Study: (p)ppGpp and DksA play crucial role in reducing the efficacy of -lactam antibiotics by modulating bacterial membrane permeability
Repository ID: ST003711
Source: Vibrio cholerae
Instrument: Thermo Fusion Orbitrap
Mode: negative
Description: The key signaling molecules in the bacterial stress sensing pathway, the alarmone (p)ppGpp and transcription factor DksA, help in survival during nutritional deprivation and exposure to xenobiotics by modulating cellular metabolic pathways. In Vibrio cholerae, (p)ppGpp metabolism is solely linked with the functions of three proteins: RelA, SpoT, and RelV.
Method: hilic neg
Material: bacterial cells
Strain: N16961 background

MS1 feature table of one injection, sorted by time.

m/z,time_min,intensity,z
370.8334,5.93,6.0e3,-
248.8115,5.93,5.9e3,-
175.0440,5.93,5.9e3,-
254.8848,5.93,5.5e3,-
190.9728,5.93,5.2e3,-
383.0524,5.96,4.6e4,-
244.9028,5.96,3.9e4,-
268.9473,5.96,3.1e4,-
403.5558,5.96,2.7e4,2
316.1516,5.96,2.2e4,-
318.8354,5.96,2.1e4,-
161.0566,5.96,1.8e4,-
206.9468,5.96,1.6e4,-
425.5694,5.96,1.4e4,-
234.0621,5.96,1.4e4,-
228.9288,5.96,1.4e4,-
246.9001,5.96,1.3e4,-
215.9368,5.96,1.3e4,-
366.9241,5.96,1.1e4,-
342.8799,5.96,1.1e4,-
804.0646,5.96,9.5e3,-
392.7681,5.96,8.9e3,-
252.9734,5.96,7.9e3,-
373.1731,5.96,7.1e3,-
131.0461,5.96,6.4e3,-
112.0232,5.96,5.9e3,-
416.8124,5.96,5.6e3,-
241.1810,5.96,5.4e3,-
399.0464,5.99,5.6e4,-
352.9970,5.99,3.4e4,-
132.9948,5.99,2.7e4,-
289.0179,5.99,2.3e4,-
133.0279,5.99,2.1e4,-
766.1086,5.99,2.0e4,-
354.9940,5.99,1.8e4,-
356.9928,5.99,1.4e4,-
437.0025,5.99,1.2e4,-
316.0804,5.99,5.0e3,-
281.9789,6.02,4.6e4,-
339.0460,6.02,3.4e4,2
72.9929,6.02,2.9e4,-
442.9437,6.02,2.3e4,-
596.0207,6.02,2.0e4,-
716.0519,6.02,1.8e4,-
266.0050,6.02,1.6e4,-
133.4233,6.02,1.6e4,-
408.9651,6.02,1.3e4,-
444.9411,6.02,1.2e4,-
186.0174,6.02,1.1e4,-
267.9634,6.02,1.1e4,-
351.9976,6.02,7.6e3,-
283.9771,6.02,7.5e3,-
791.0842,6.05,4.5e4,-
538.0463,6.05,4.3e4,-
308.9922,6.05,3.3e4,-
390.9929,6.05,3.2e4,-
373.1003,6.05,3.1e4,-
264.0726,6.05,3.1e4,-
146.0680,6.05,2.7e4,-
829.0401,6.05,2.7e4,-
404.9876,6.05,2.6e4,-
221.9755,6.05,2.6e4,-
133.0330,6.05,2.3e4,-
717.2954,6.05,2.2e4,-
358.1441,6.05,2.2e4,-
132.9996,6.05,1.9e4,-
204.0045,6.05,1.8e4,-
739.0297,6.05,1.8e4,-
591.9762,6.05,1.7e4,-
358.0910,6.05,1.7e4,-
132.9959,6.05,1.7e4,-
133.0302,6.05,1.5e4,-
132.6069,6.05,1.5e4,-
627.9532,6.05,1.3e4,-
246.9975,6.05,1.1e4,-
191.0674,6.05,9.6e3,-
125.8994,6.05,8.8e3,-
406.9850,6.05,8.7e3,-
286.0699,6.05,8.5e3,-
163.0248,6.05,7.1e3,-
359.1575,6.05,7.0e3,-
302.1360,6.05,6.6e3,-
248.0778,6.05,6.6e3,-
168.0278,6.08,4.7e4,-
145.5773,6.08,3.5e4,-
523.1685,6.08,3.5e4,-
455.0976,6.08,3.1e4,-
134.8646,6.08,2.9e4,-
319.9252,6.08,2.8e4,-
183.9707,6.08,2.7e4,-
288.1204,6.08,2.5e4,-
244.0140,6.08,1.8e4,-
556.0179,6.08,1.7e4,-
181.9859,6.08,1.6e4,-
294.0833,6.08,1.5e4,-
132.9984,6.08,1.4e4,-
261.9869,6.08,1.3e4,-
129.0322,6.08,1.0e4,-
206.0671,6.08,1.0e4,-
628.0566,6.08,9.9e3,-
192.9907,6.08,9.5e3,-
185.9998,6.08,9.5e3,-
218.0671,6.08,9.4e3,-
125.9001,6.08,8.9e3,-
246.0622,6.08,8.6e3,-
169.8768,6.08,8.6e3,-
260.0890,6.10,5.4e4,-
146.0236,6.10,3.4e4,-
146.0653,6.10,2.9e4,-
228.0490,6.10,2.7e4,-
245.9713,6.10,2.6e4,-
123.9020,6.10,2.5e4,-
134.8660,6.10,2.2e4,-
136.8630,6.10,1.8e4,-
344.0404,6.10,1.6e4,-
230.0074,6.10,1.6e4,-
175.0724,6.10,1.5e4,-
495.1017,6.10,1.4e4,-
531.0651,6.10,1.4e4,-
321.0495,6.10,1.2e4,-
215.1037,6.10,1.1e4,-
318.1308,6.10,1.0e4,-
304.0611,6.10,1.0e4,-
210.9919,6.10,9.8e3,-
145.0141,6.10,9.6e3,-
273.1095,6.10,6.9e3,-
208.0017,6.10,6.3e3,-
356.0157,6.13,4.2e4,-
806.3434,6.13,3.8e4,1
354.0000,6.13,3.2e4,-
231.0987,6.13,3.1e4,-
330.0611,6.13,2.9e4,-
414.0212,6.13,2.8e4,-
205.0354,6.13,2.6e4,-
457.5622,6.13,2.6e4,-
376.0654,6.13,2.5e4,-
156.0665,6.13,2.3e4,-
620.0538,6.13,2.0e4,-
272.0543,6.13,1.9e4,-
110.9851,6.13,1.4e4,-
406.5431,6.13,1.2e4,-
493.1094,6.13,8.2e3,-
179.0197,6.13,7.9e3,-
256.0229,6.13,5.7e3,-
160.0614,6.16,4.6e4,-
618.0859,6.16,4.4e4,-
274.1047,6.16,3.4e4,-
404.1048,6.16,3.0e4,-
499.1073,6.16,2.9e4,-
289.1043,6.16,2.5e4,-
431.1044,6.16,2.3e4,-
326.9796,6.16,1.7e4,-
343.0500,6.16,1.7e4,-
367.1492,6.16,1.4e4,-
765.1005,6.16,1.3e4,-
185.0567,6.16,9.0e3,-
321.0876,6.16,8.9e3,-
393.9713,6.16,7.8e3,-
485.0582,6.16,5.4e3,-
305.0281,6.19,5.4e4,-
343.0203,6.19,5.0e4,-
459.0312,6.19,4.0e4,-
535.5862,6.19,3.9e4,-
363.0336,6.19,3.8e4,-
405.0918,6.19,3.2e4,-
271.0340,6.19,2.3e4,-
363.6109,6.19,2.1e4,-
398.0535,6.19,2.1e4,-
463.0972,6.19,2.0e4,-
493.0270,6.19,1.9e4,-
728.2290,6.19,1.9e4,-
470.0470,6.19,1.7e4,-
516.0543,6.19,1.5e4,-
687.1074,6.19,1.4e4,-
378.9605,6.19,1.4e4,-
497.0916,6.19,1.4e4,-
287.0176,6.19,1.3e4,-
215.0674,6.19,1.3e4,-
606.6548,6.19,1.1e4,-
576.0750,6.19,1.1e4,-
213.0041,6.19,9.4e3,-
347.0530,6.19,9.4e3,-
588.0754,6.19,7.8e3,-
419.9886,6.19,7.6e3,-
261.0019,6.19,4.9e3,-
603.6610,6.22,4.4e4,2
482.1023,6.22,4.3e4,-
211.0014,6.22,3.5e4,-
302.9446,6.22,2.8e4,-
525.6294,6.22,2.5e4,-
244.9391,6.22,2.3e4,-
438.9817,6.22,2.0e4,-
442.0526,6.22,1.9e4,-
334.1258,6.22,1.8e4,-
329.0305,6.22,1.6e4,-
530.0682,6.22,1.4e4,-
472.0629,6.22,1.4e4,-
436.9661,6.22,1.2e4,-
372.6159,6.22,1.2e4,-
496.9872,6.22,1.0e4,-
130.0509,6.22,9.3e3,-
283.1051,6.22,9.3e3,-
360.9849,6.22,8.3e3,-
243.0277,6.22,5.8e3,-
164.0386,6.25,1.7e4,-
330.6046,6.25,1.4e4,-
145.0869,6.25,1.3e4,-
110.8988,6.25,1.3e4,-
306.0499,6.25,1.0e4,-
203.0674,6.25,1.0e4,-
153.9910,6.25,7.8e3,-
159.1025,6.25,7.3e3,-
358.0547,6.28,2.9e4,-
201.0881,6.28,2.9e4,-
332.9552,6.28,2.8e4,-
604.0703,6.28,2.4e4,-
320.1101,6.28,1.8e4,-
127.0512,6.28,1.5e4,-
229.0831,6.28,1.4e4,-
306.9394,6.28,1.2e4,-
334.9525,6.28,1.2e4,-
526.9977,6.28,1.1e4,-
273.0020,6.28,8.9e3,-
99.0086,6.28,7.3e3,-
274.0337,6.28,6.7e3,-
110.0246,6.28,6.1e3,-
143.9155,6.28,5.9e3,-
489.0419,6.31,5.5e4,-
384.9947,6.31,4.6e4,-
173.0090,6.31,3.7e4,-
398.0260,6.31,3.5e4,-
431.0363,6.31,3.4e4,-
88.9879,6.31,3.2e4,-
364.9448,6.31,3.2e4,-
530.8883,6.31,3.2e4,-
268.9161,6.31,2.9e4,-
308.9784,6.31,2.7e4,-
368.9996,6.31,2.6e4,-
296.9784,6.31,2.3e4,-
426.0575,6.31,2.3e4,-
444.0328,6.31,1.9e4,-
462.9218,6.31,1.9e4,-
421.0057,6.31,1.7e4,-
310.9939,6.31,1.7e4,-
270.9318,6.31,1.6e4,-
328.9374,6.31,1.5e4,-
424.9660,6.31,1.4e4,-
243.0390,6.31,1.2e4,-
169.8769,6.31,1.2e4,-
514.9145,6.31,1.0e4,-
196.9762,6.31,1.0e4,-
400.0066,6.31,7.8e3,-
319.0439,6.31,6.9e3,-
432.9113,6.31,6.8e3,-
241.0120,6.31,6.4e3,-
112.0119,6.31,5.0e3,-
428.8564,6.34,5.3e4,-
199.0013,6.34,5.2e4,-
590.9094,6.34,4.8e4,-
252.9522,6.34,4.7e4,-
236.9572,6.34,4.5e4,-
387.0101,6.34,3.7e4,-
420.0217,6.34,2.9e4,-
310.9577,6.34,2.8e4,-
564.7894,6.34,2.7e4,-
601.1389,6.34,2.4e4,-
113.0355,6.34,2.3e4,-
537.0630,6.34,2.3e4,-
98.9737,6.34,2.2e4,-
174.9469,6.34,2.0e4,-
378.9814,6.34,2.0e4,-
179.0560,6.34,1.9e4,-
726.8425,6.34,1.8e4,-
180.9309,6.34,1.8e4,-
358.9479,6.34,1.7e4,-
654.9858,6.34,1.7e4,-
393.0443,6.34,1.6e4,-
557.0081,6.34,1.5e4,-
221.0667,6.34,1.5e4,-
114.0195,6.34,1.5e4,-
426.0224,6.34,1.4e4,-
662.7663,6.34,1.4e4,-
288.9969,6.34,1.4e4,-
354.9839,6.34,1.3e4,-
476.9585,6.34,1.3e4,-
136.9644,6.34,1.3e4,-
266.0705,6.34,1.2e4,-
666.8210,6.34,1.2e4,-
341.0257,6.34,1.2e4,-
764.7982,6.34,1.1e4,-
390.9008,6.34,1.1e4,-
402.9951,6.34,1.0e4,-
342.9840,6.34,1.0e4,-
312.8690,6.34,1.0e4,-
752.9620,6.34,1.0e4,-
196.9507,6.34,9.4e3,-
366.9604,6.34,9.3e3,-
230.9913,6.34,9.3e3,-
612.8914,6.34,8.8e3,-
574.9355,6.34,8.6e3,-
684.7482,6.34,7.9e3,-
790.9181,6.34,7.5e3,-
158.9253,6.34,7.4e3,-
166.9751,6.34,7.3e3,-
143.0348,6.34,6.5e3,-
171.8742,6.34,5.9e3,-
265.1481,6.34,5.5e3,-
454.9765,6.37,5.5e4,-
507.9795,6.37,3.0e4,-
556.1650,6.37,2.9e4,-
643.9125,6.37,2.6e4,-
214.8918,6.37,2.5e4,-
305.5708,6.37,1.6e4,-
549.0632,6.37,1.5e4,-
234.9006,6.37,1.4e4,-
214.0125,6.37,1.3e4,-
688.8864,6.37,1.3e4,-
198.9179,6.37,1.2e4,-
184.9857,6.37,9.7e3,-
242.9913,6.37,7.3e3,-
214.9963,6.37,6.7e3,-
191.1077,6.37,6.2e3,-
254.9590,6.37,5.1e3,-
545.9356,6.40,3.9e4,-
291.0836,6.40,3.6e4,-
610.0115,6.40,3.4e4,-
485.9144,6.40,3.3e4,-
410.0026,6.40,3.0e4,-
287.9814,6.40,2.9e4,-
583.8914,6.40,2.9e4,-
131.0825,6.40,2.5e4,-
296.0518,6.40,2.5e4,-
512.0344,6.40,2.5e4,-
565.0375,6.40,2.5e4,-
670.0325,6.40,2.2e4,-
572.0554,6.40,2.1e4,-
334.0077,6.40,2.0e4,-
681.8685,6.40,2.0e4,-
140.0117,6.40,1.9e4,-
215.0458,6.40,1.7e4,-
707.9883,6.40,1.7e4,-
431.9846,6.40,1.7e4,-
152.9957,6.40,1.5e4,-
843.9210,6.40,1.5e4,-
745.9445,6.40,1.4e4,-
741.8899,6.40,1.2e4,-
647.9676,6.40,1.2e4,-
469.9403,6.40,1.1e4,-
587.0911,6.40,9.3e3,-
605.8731,6.40,8.1e3,-
817.8015,6.40,6.8e3,-
197.8950,6.40,5.8e3,-
174.0884,6.43,4.1e4,-
258.0386,6.43,2.1e4,-
779.8454,6.43,1.7e4,-
423.9141,6.43,1.3e4,-
349.0544,6.43,1.2e4,-
719.8243,6.43,1.1e4,-
567.9174,6.43,1.1e4,-
621.8477,6.43,9.8e3,-
862.7749,6.43,8.1e3,-
373.2096,6.43,7.7e3,-
198.0173,6.43,5.7e3,-
289.1156,6.46,3.4e4,-
498.1612,6.46,1.7e4,-
548.8156,6.46,8.0e3,-
738.6779,6.46,7.3e3,-
252.0393,6.46,5.8e3,-
596.1382,6.46,5.6e3,-
270.2158,6.46,5.0e3,-
165.0192,6.49,4.8e4,-
425.0809,6.49,4.6e4,1
178.9726,6.49,4.3e4,-
466.8124,6.49,3.9e4,-
504.7684,6.49,3.1e4,-
314.9057,6.49,2.9e4,-
216.9285,6.49,2.0e4,-
602.7454,6.49,1.8e4,-
450.8385,6.49,1.7e4,-
640.7014,6.49,1.7e4,-
624.7272,6.49,1.2e4,-
332.8778,6.49,1.2e4,-
350.8248,6.49,1.1e4,-
586.7716,6.49,9.8e3,-
316.8640,6.49,8.2e3,-
430.8547,6.49,8.0e3,-
802.7540,6.49,7.7e3,-
246.9503,6.49,7.0e3,-
760.6598,6.49,6.0e3,-
135.0309,6.49,6.0e3,-
604.8206,6.49,5.5e3,-
380.0156,6.49,5.0e3,-
108.9018,6.52,4.4e4,-
178.0720,6.52,4.0e4,-
352.8617,6.52,2.5e4,-
426.7939,6.52,1.6e4,3
488.7943,6.52,1.5e4,-
220.9711,6.52,1.3e4,-
578.7011,6.52,1.3e4,-
406.7913,6.52,1.1e4,-
